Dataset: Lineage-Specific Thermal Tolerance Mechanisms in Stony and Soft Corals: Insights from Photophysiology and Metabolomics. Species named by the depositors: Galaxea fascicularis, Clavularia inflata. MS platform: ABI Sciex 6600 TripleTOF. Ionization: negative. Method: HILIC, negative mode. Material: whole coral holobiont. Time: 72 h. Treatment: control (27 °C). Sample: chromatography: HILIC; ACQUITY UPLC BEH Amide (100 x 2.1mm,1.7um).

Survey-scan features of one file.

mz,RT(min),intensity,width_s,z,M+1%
1041.5151,2.71,3.6e3,7,1,47
257.9262,2.71,3.4e3,17,-,-
828.5706,2.71,3.3e3,5,1,65
256.7667,2.71,3.2e3,14,-,-
197.9584,2.71,3.1e3,16,-,-
302.9276,2.71,3.1e3,16,-,-
136.0346,2.71,3.1e3,8,-,-
159.9050,2.71,2.7e3,14,-,-
300.9955,2.71,2.6e3,14,-,-
342.0697,2.71,2.6e3,11,-,-
259.9216,2.71,2.4e3,15,-,-
345.2029,2.72,5.6e3,3,-,-
595.2479,2.72,3.7e3,21,-,-
977.5174,2.72,2.4e3,5,-,-
266.9274,2.72,2.3e3,7,-,-
393.2271,2.74,5.0e3,3,-,-
772.2010,2.74,4.6e3,3,1,64
246.1374,2.74,4.1e3,5,-,-
802.5583,2.75,2.6e4,5,1,45
613.2335,2.75,2.2e4,3,1,40
653.2019,2.75,1.9e4,3,1,30
983.5118,2.75,1.5e4,7,1,59
467.2502,2.75,1.0e4,3,1,21
882.5993,2.75,6.8e3,4,1,45
553.5173,2.75,5.9e3,3,-,-
665.1830,2.75,5.4e3,3,-,-
676.1667,2.75,5.3e3,3,-,-
328.1188,2.75,3.8e3,3,-,-
654.2903,2.75,2.7e3,5,-,-
553.2672,2.76,1.7e4,3,1,30
377.2574,2.76,1.2e4,5,1,20
452.0807,2.76,1.1e4,3,-,-
454.0795,2.76,1.1e4,3,-,-
303.1378,2.76,1.1e4,3,-,-
148.8632,2.76,7.1e3,23,-,-
590.3775,2.76,3.2e3,5,-,-
1149.6047,2.77,1.2e4,6,1,93
393.1115,2.77,1.1e4,3,-,-
440.2175,2.77,2.5e3,3,-,-
669.1825,2.78,7.0e3,3,1,56
670.4182,2.78,3.6e3,5,1,39
522.2695,2.78,3.4e3,5,-,-
577.2205,2.78,3.3e3,3,-,-
197.0920,2.78,2.4e3,4,-,-
236.0925,2.79,1.5e4,3,1,16
134.8884,2.79,1.4e4,16,1,8
676.1369,2.79,4.7e3,4,1,47
1057.5088,2.79,3.5e3,6,1,56
961.5221,2.79,2.6e3,8,1,46
434.3019,2.80,4.3e3,3,-,-
398.1951,2.80,4.0e3,4,-,-
342.2392,2.80,3.7e3,4,-,-
774.5271,2.80,3.5e3,5,1,49
621.1778,2.80,3.1e3,3,-,-
376.1345,2.80,2.3e3,3,-,-
658.1698,2.81,3.1e4,4,1,58
702.4575,2.81,1.1e4,4,1,49
628.4182,2.81,6.5e3,4,1,43
321.0939,2.81,6.1e3,4,-,-
790.3103,2.81,3.4e3,4,1,39
788.3115,2.81,3.0e3,5,-,-
738.3557,2.81,2.9e3,4,-,-
774.3330,2.81,2.8e3,4,1,43
682.2143,2.81,2.7e3,4,1,66
772.3337,2.81,2.7e3,3,-,-
562.3474,2.81,2.5e3,5,-,-
736.3724,2.81,2.3e3,4,-,-
327.1075,2.83,4.1e3,6,-,-
359.0736,2.83,2.8e3,11,-,-
864.6103,2.83,2.3e3,3,-,-
642.3899,2.84,5.8e3,5,1,32
441.3055,2.84,4.3e3,7,-,-
133.8867,2.84,3.6e3,18,-,-
639.2442,2.84,3.4e3,3,-,-
323.1856,2.84,2.4e3,8,-,-
698.5231,2.85,7.5e3,4,1,48
528.2991,2.85,5.1e3,4,-,-
280.0392,2.85,4.0e3,4,-,-
458.1953,2.85,2.5e3,7,-,-
992.5602,2.86,1.2e4,4,-,-
515.9934,2.86,3.1e3,3,-,-
407.9883,2.86,2.7e3,4,-,-
755.4891,2.87,8.6e3,3,1,48
462.9878,2.87,3.6e3,3,-,-
505.3390,2.89,3.2e4,4,1,34
440.1806,2.89,2.7e3,3,-,-
572.3773,2.89,2.6e3,3,-,-
253.1078,2.89,2.5e3,5,-,-
181.0619,2.89,2.5e3,4,-,-
738.4255,2.90,1.6e4,3,1,41
342.2391,2.90,4.6e3,3,-,-
601.2599,2.90,4.0e3,4,-,-
465.2129,2.90,3.8e3,3,-,-
766.4985,2.90,3.4e3,4,-,-
766.1893,2.90,3.2e3,5,-,-
712.4064,2.90,2.9e3,4,-,-
657.1373,2.91,1.8e4,3,-,-
359.1267,2.91,1.5e4,3,-,-
459.2627,2.91,1.3e4,3,1,27
429.0883,2.91,8.2e3,3,-,-
648.1022,2.91,8.0e3,5,1,46
347.1246,2.91,7.2e3,3,-,-
503.3224,2.91,6.5e3,3,1,26
693.1353,2.91,5.6e3,5,1,46
360.1955,2.91,5.6e3,3,-,-
297.1440,2.91,5.1e3,3,-,-
618.1801,2.91,5.1e3,3,-,-
683.1979,2.91,4.6e3,4,1,64
993.5356,2.91,4.5e3,3,1,55
406.2330,2.91,4.4e3,3,-,-
337.1649,2.91,4.3e3,11,-,-
535.2780,2.91,4.1e3,7,1,40
495.2415,2.91,3.9e3,3,-,-
616.1806,2.91,3.9e3,4,1,53
447.2598,2.91,3.2e3,6,-,-
319.0036,2.91,3.1e3,18,-,-
431.0862,2.91,3.1e3,3,-,-
646.1544,2.91,3.0e3,4,-,-
847.3460,2.91,2.8e3,3,-,-
429.1610,2.91,2.8e3,4,-,-
670.2661,2.91,2.8e3,3,-,-
627.2362,2.91,2.8e3,5,-,-
625.2230,2.91,2.7e3,7,-,-
152.9361,2.91,2.7e3,20,-,-
431.1340,2.91,2.5e3,4,-,-
764.1925,2.91,2.5e3,3,-,-
642.2639,2.91,2.3e3,5,-,-
716.4378,2.92,1.5e4,4,1,41
654.2919,2.92,1.3e4,5,1,32
374.1735,2.92,1.1e4,3,-,-
714.4240,2.92,1.1e4,5,1,69
710.2307,2.92,1.1e4,6,1,34
327.2285,2.92,7.6e3,5,-,-
641.5009,2.92,5.0e3,4,1,35
696.2479,2.92,4.5e3,5,-,-
768.4097,2.92,3.9e3,5,-,-
453.3070,2.92,3.7e3,5,-,-
640.2632,2.92,3.4e3,5,-,-
473.2761,2.92,3.0e3,3,-,-
571.2309,2.92,2.8e3,4,-,-
586.2610,2.92,2.8e3,5,-,-
612.2477,2.92,2.3e3,5,-,-
632.3108,2.93,2.7e4,3,1,35
266.1026,2.93,2.5e4,4,-,-
706.2347,2.93,2.4e4,5,1,36
577.2994,2.93,2.0e4,3,-,-
606.3305,2.93,1.4e4,3,-,-
562.3052,2.93,1.2e4,4,1,28
195.9755,2.93,5.6e3,3,-,-
718.4465,2.93,4.7e3,5,-,-
636.3091,2.93,4.4e3,3,-,-
566.3814,2.93,3.6e3,3,-,-
303.9787,2.93,3.1e3,11,-,-
1088.5060,2.93,2.7e3,5,-,-
477.3083,2.94,3.0e4,5,-,-
690.2569,2.94,2.9e4,5,1,47
1157.7003,2.94,2.0e4,3,1,70
594.4370,2.94,1.2e4,5,1,29
501.2843,2.94,1.1e4,5,1,25
642.4234,2.94,5.4e3,5,-,-
765.4348,2.94,4.6e3,5,-,-
718.3196,2.94,4.2e3,3,-,-
356.9818,2.94,4.2e3,11,-,-
655.4800,2.95,2.8e4,6,1,35
316.1662,2.95,2.2e4,3,-,-
478.3245,2.95,1.7e4,6,1,19
361.1777,2.95,1.7e4,3,1,25
376.1862,2.95,1.6e4,3,-,-
1083.4995,2.95,1.4e4,5,1,49
258.0610,2.95,1.3e4,3,-,-
1081.4971,2.95,9.1e3,5,1,85
540.3201,2.95,8.1e3,5,-,-
457.3003,2.95,7.5e3,5,-,-
1023.6603,2.95,7.1e3,3,-,-
494.3577,2.95,6.9e3,5,-,-
343.0609,2.95,6.9e3,10,-,-
1108.5754,2.95,6.2e3,6,1,85
409.2195,2.95,5.4e3,8,-,-
471.2635,2.95,5.0e3,3,-,-
342.0690,2.95,3.3e3,7,-,-
491.2313,2.95,3.1e3,3,-,-
751.4183,2.96,3.1e4,6,1,54
759.3234,2.96,2.7e4,3,-,-
669.4956,2.96,1.9e4,5,1,33
959.4769,2.96,1.7e4,5,1,40
138.0558,2.96,1.2e4,3,-,-
214.0713,2.96,1.1e4,3,-,-
196.0609,2.96,7.9e3,11,-,-
1043.5100,2.96,7.5e3,5,1,62
182.0451,2.96,6.6e3,3,-,-
997.6477,2.96,4.3e3,5,1,55
653.3697,2.96,3.0e3,3,-,-
538.2408,2.96,2.4e3,4,-,-
594.3615,2.97,7.7e3,4,1,41
769.3967,2.97,6.2e3,7,-,-
354.9853,2.97,4.3e3,10,-,-
222.0764,2.97,4.1e3,5,-,-
502.3732,2.97,3.4e3,4,-,-
520.3257,2.98,1.6e4,4,1,33
909.5460,2.98,1.4e4,4,1,78
354.1661,2.98,1.3e4,4,-,-
614.3898,2.98,9.9e3,4,-,-
534.2725,2.98,9.6e3,3,-,-
1007.5007,2.98,8.3e3,3,1,73
1122.8210,2.98,6.5e3,4,1,65
999.6607,2.98,5.6e3,4,1,47
385.2210,2.98,5.4e3,8,-,-
1180.7569,2.98,5.4e3,4,1,88
584.3371,2.98,5.0e3,5,-,-
550.3464,2.98,4.4e3,3,-,-
576.2817,2.98,4.3e3,3,-,-
536.2703,2.98,3.6e3,3,-,-
616.3895,2.98,3.5e3,3,-,-
193.9785,2.98,3.0e3,10,-,-
382.0711,2.98,3.0e3,3,-,-
359.1269,2.99,3.3e4,5,-,-
528.3075,2.99,3.2e4,5,1,27
987.5774,2.99,2.9e4,3,1,49
512.2013,2.99,2.5e4,3,1,33
562.2304,2.99,2.5e4,6,1,27
885.5506,2.99,1.5e4,4,1,48
427.2909,2.99,1.5e4,6,1,30
354.2017,2.99,1.1e4,2,-,-
395.1042,2.99,9.5e3,4,-,-
433.2427,2.99,9.0e3,4,-,-
1025.5200,2.99,8.8e3,5,1,73
881.5126,2.99,7.8e3,3,1,55
883.5302,2.99,7.0e3,3,1,54
313.1397,2.99,6.1e3,4,-,-
576.1383,2.99,5.7e3,3,-,-
843.5342,2.99,5.4e3,3,-,-
261.1268,2.99,4.5e3,3,-,-
578.2089,2.99,4.3e3,6,-,-
397.1017,2.99,4.3e3,3,-,-
612.3773,2.99,4.1e3,4,-,-
400.1895,2.99,4.1e3,3,-,-
643.4806,2.99,3.7e3,4,-,-
1023.5063,2.99,3.7e3,6,-,-
557.3228,2.99,3.4e3,6,-,-
423.2009,2.99,3.4e3,8,-,-
675.1464,2.99,3.2e3,4,-,-
1061.5017,2.99,2.6e3,4,-,-
522.2674,3.00,3.1e4,6,1,22
355.1746,3.00,2.7e4,5,1,24
462.8390,3.00,2.1e4,4,1,29
600.3745,3.00,1.7e4,3,1,26
518.3166,3.00,1.3e4,4,1,21
1003.5538,3.00,8.6e3,3,-,-
985.5651,3.00,7.3e3,3,-,-
629.4646,3.00,6.3e3,3,-,-
943.6460,3.00,5.2e3,6,-,-
953.6782,3.00,3.2e3,3,-,-
200.0380,3.02,1.4e4,3,-,-
1015.7034,3.02,8.9e3,3,-,-
175.0240,3.02,7.8e3,2,-,-
925.6002,3.02,4.6e3,4,-,-
606.3293,3.02,4.6e3,3,-,-
391.1521,3.02,4.5e3,4,-,-
269.1024,3.02,4.0e3,3,-,-
369.2269,3.03,3.1e4,4,1,22
300.0398,3.03,2.5e4,3,-,-
341.0635,3.03,2.5e4,8,-,-
500.2760,3.03,2.4e4,4,-,-
293.1135,3.03,1.9e4,3,-,-
985.6581,3.03,1.8e4,2,1,48
975.4904,3.03,1.6e4,3,-,-
474.3402,3.03,1.6e4,3,1,21
572.2004,3.03,1.5e4,4,-,-
556.3122,3.03,1.5e4,8,1,51
223.0716,3.03,1.3e4,3,-,-
1021.4920,3.03,1.2e4,3,-,-
536.3695,3.03,1.1e4,3,-,-
772.3090,3.03,8.3e3,4,-,-
404.1854,3.03,8.0e3,3,-,-
557.2214,3.03,8.0e3,6,-,-
181.0508,3.03,7.4e3,3,-,-
989.6808,3.03,7.2e3,4,-,-
360.1290,3.03,6.0e3,4,-,-
945.5582,3.03,5.9e3,4,-,-
824.5809,3.03,5.9e3,4,-,-
494.3109,3.03,5.8e3,5,-,-
460.8307,3.03,5.4e3,2,-,-
522.3188,3.03,5.1e3,4,-,-
550.1780,3.03,4.5e3,4,-,-
137.0354,3.03,4.5e3,2,-,-
407.2061,3.03,4.2e3,5,-,-
430.1642,3.03,4.0e3,6,-,-
1033.4890,3.03,3.5e3,4,-,-
1017.4879,3.04,3.2e4,2,1,66
335.0437,3.04,2.8e4,2,-,-
246.1366,3.04,2.2e4,2,-,-
252.0635,3.04,2.2e4,6,-,-
931.5168,3.04,2.1e4,2,1,60
453.2707,3.04,2.0e4,2,1,21
572.3796,3.04,1.8e4,4,-,-
460.2803,3.04,1.7e4,3,-,-
283.0934,3.04,1.7e4,3,-,-
534.1998,3.04,1.6e4,4,1,20
463.2250,3.04,1.6e4,3,-,-
628.3242,3.04,1.5e4,3,-,-
611.2448,3.04,1.3e4,2,-,-
454.1645,3.04,1.2e4,2,-,-
925.6465,3.04,1.1e4,4,-,-
134.8936,3.04,9.9e3,7,-,-
973.6803,3.04,9.8e3,4,1,21
1016.4853,3.04,9.7e3,2,-,-
192.9580,3.04,9.5e3,4,-,-
367.2116,3.04,9.4e3,2,-,-
836.5440,3.04,8.3e3,6,1,73
254.0610,3.04,7.6e3,6,-,-
957.6289,3.04,7.3e3,4,-,-
477.2708,3.04,6.9e3,10,-,-
176.9802,3.04,6.1e3,2,-,-
652.2497,3.04,5.9e3,4,-,-
475.2575,3.04,5.4e3,6,-,-
609.2287,3.04,5.1e3,8,-,-
383.2039,3.04,5.1e3,6,-,-
851.3814,3.04,5.0e3,3,-,-
654.2527,3.04,5.0e3,4,-,-
397.1839,3.04,4.9e3,7,-,-
510.3437,3.04,4.7e3,6,-,-
305.0872,3.04,4.6e3,11,-,-
613.2427,3.04,4.1e3,4,-,-
392.2166,3.04,3.2e3,4,-,-
510.2089,3.04,2.8e3,4,-,-
194.9551,3.04,2.7e3,5,-,-
626.3480,3.05,2.5e4,2,-,-
570.2264,3.05,1.4e4,3,-,-
311.0066,3.05,1.1e4,2,-,-
947.4989,3.05,8.2e3,3,-,-
360.1604,3.05,7.0e3,2,-,-
447.2608,3.05,3.5e3,9,-,-
434.8970,3.06,2.8e4,5,1,24
895.5503,3.06,1.3e4,2,1,42
971.5439,3.06,1.1e4,2,-,-
534.2490,3.06,1.0e4,2,-,-
917.6310,3.06,8.5e3,4,-,-
243.0184,3.06,7.9e3,5,-,-
498.3281,3.06,3.0e3,13,-,-
327.1106,3.07,5.8e3,6,-,-
957.6222,3.07,5.2e3,2,-,-
580.5208,3.07,4.9e3,3,-,-
521.2583,3.07,3.8e3,4,-,-
716.3241,3.07,3.4e3,4,-,-
945.6644,3.08,2.9e4,4,1,52
301.0908,3.08,1.8e4,5,-,-
724.3882,3.08,1.7e4,2,1,46
434.2649,3.08,1.2e4,6,-,-
435.2401,3.08,7.9e3,5,-,-
139.9841,3.08,5.7e3,2,-,-
565.3571,3.08,4.7e3,2,-,-
213.0250,3.09,2.8e4,3,1,20
592.3568,3.09,1.8e4,2,-,-
301.0932,3.09,1.6e4,5,-,-
514.2822,3.09,1.4e4,3,-,-
608.4252,3.09,9.2e3,3,-,-
664.3689,3.09,8.4e3,2,-,-
225.0244,3.09,8.2e3,2,-,-
507.3525,3.09,6.3e3,3,-,-
522.3904,3.09,5.7e3,3,-,-
302.1508,3.09,4.9e3,4,-,-
655.5164,3.10,2.8e4,4,1,30
687.5064,3.10,2.0e4,4,1,35
578.3777,3.10,1.9e4,2,1,24
1091.7583,3.10,1.5e4,3,1,47
506.3243,3.10,1.1e4,6,-,-
226.9956,3.10,1.0e4,7,-,-
574.3326,3.10,9.6e3,6,1,36
371.0130,3.10,8.5e3,3,-,-
134.0470,3.10,5.9e3,7,-,-
226.0120,3.10,5.1e3,5,-,-
422.2664,3.10,2.9e3,4,-,-
451.2485,3.10,2.7e3,3,-,-
1077.7749,3.11,3.3e4,3,1,80
552.3656,3.11,2.5e4,6,1,35
255.2326,3.11,9.8e3,79,1,19
431.2323,3.11,5.8e3,11,-,-
148.0432,3.11,5.6e3,3,-,-
1150.8838,3.11,5.4e3,3,-,-
142.0508,3.11,5.2e3,3,-,-
449.2520,3.11,5.0e3,9,-,-
288.0546,3.11,4.7e3,2,-,-
283.2637,3.11,4.7e3,59,-,-
157.1231,3.11,3.7e3,86,-,-
239.0916,3.11,3.5e3,7,-,-
1053.7342,3.11,3.0e3,3,-,-
726.3863,3.12,3.1e4,4,-,-
603.3487,3.12,2.0e4,4,1,37
317.0324,3.12,1.8e4,6,1,12
650.3983,3.12,1.6e4,4,1,26
685.4902,3.12,1.0e4,3,-,-
551.3809,3.12,9.1e3,3,-,-
572.3844,3.12,8.7e3,4,-,-
1039.6839,3.12,7.4e3,3,1,58
918.6231,3.12,7.0e3,3,-,-
457.3000,3.12,6.9e3,5,-,-
601.3367,3.12,4.8e3,6,-,-
945.5736,3.12,4.5e3,4,-,-
221.0669,3.12,4.2e3,39,-,-
794.3274,3.12,3.8e3,3,-,-
